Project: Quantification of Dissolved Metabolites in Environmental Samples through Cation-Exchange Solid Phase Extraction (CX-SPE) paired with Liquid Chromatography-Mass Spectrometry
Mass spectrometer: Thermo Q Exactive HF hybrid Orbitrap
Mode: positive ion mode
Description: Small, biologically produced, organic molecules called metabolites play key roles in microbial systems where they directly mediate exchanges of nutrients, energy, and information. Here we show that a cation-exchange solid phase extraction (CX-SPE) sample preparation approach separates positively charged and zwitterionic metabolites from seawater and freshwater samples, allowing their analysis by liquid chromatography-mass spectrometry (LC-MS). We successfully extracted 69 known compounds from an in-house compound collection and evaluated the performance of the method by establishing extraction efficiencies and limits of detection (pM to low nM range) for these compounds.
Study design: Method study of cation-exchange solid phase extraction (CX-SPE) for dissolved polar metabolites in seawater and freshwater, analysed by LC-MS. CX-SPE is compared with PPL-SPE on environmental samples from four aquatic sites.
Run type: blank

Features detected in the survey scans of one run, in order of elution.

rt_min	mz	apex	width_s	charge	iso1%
15.83	140.143	1.5e4	26	-	-
15.86	96.081	1.6e4	61	-	-
15.86	148.112	1.6e4	40	-	-
15.89	122.060	1.7e4	39	-	-
15.89	312.276	1.7e4	48	-	-
15.91	109.102	1.8e4	124	-	-
15.91	99.092	1.7e4	86	-	-
15.91	198.124	1.5e4	13	-	-
15.92	250.994	4.9e4	49	-	-
15.92	198.016	2.7e4	13	-	-
15.95	113.046	1.6e4	15	-	-
15.97	285.229	1.6e4	14	-	-
15.97	144.113	1.5e4	12	-	-
15.99	137.071	2.0e4	48	-	-
15.99	359.921	1.5e4	7	-	-
16.00	180.160	1.7e4	120	-	-
16.00	213.094	1.5e4	14	-	-
16.00	176.139	1.5e4	26	-	-
16.02	418.893	4.8e4	389	-	-
16.02	143.118	1.6e4	35	-	-
16.02	278.941	1.6e4	10	-	-
16.04	87.092	1.0e5	4	-	-
16.04	293.934	1.6e4	44	-	-
16.05	150.103	1.7e4	66	-	-
16.05	127.062	1.5e4	26	-	-
16.07	134.071	1.7e4	37	-	-
16.07	241.155	1.6e4	41	-	-
16.07	453.874	1.6e4	15	-	-
16.07	259.964	1.5e4	7	-	-
16.07	406.888	1.5e4	11	-	-
16.08	104.107	4.9e4	109	-	-
16.08	258.967	1.5e4	9	-	-
16.10	376.938	1.6e4	8	-	-
16.15	477.873	1.8e4	47	-	-
16.15	495.883	1.7e4	64	-	-
16.15	224.100	1.5e4	52	-	-
16.15	412.390	1.4e4	5	-	-
16.16	151.097	1.9e4	149	-	-
16.16	690.796	1.7e4	50	-	-
16.16	193.134	1.6e4	55	-	-
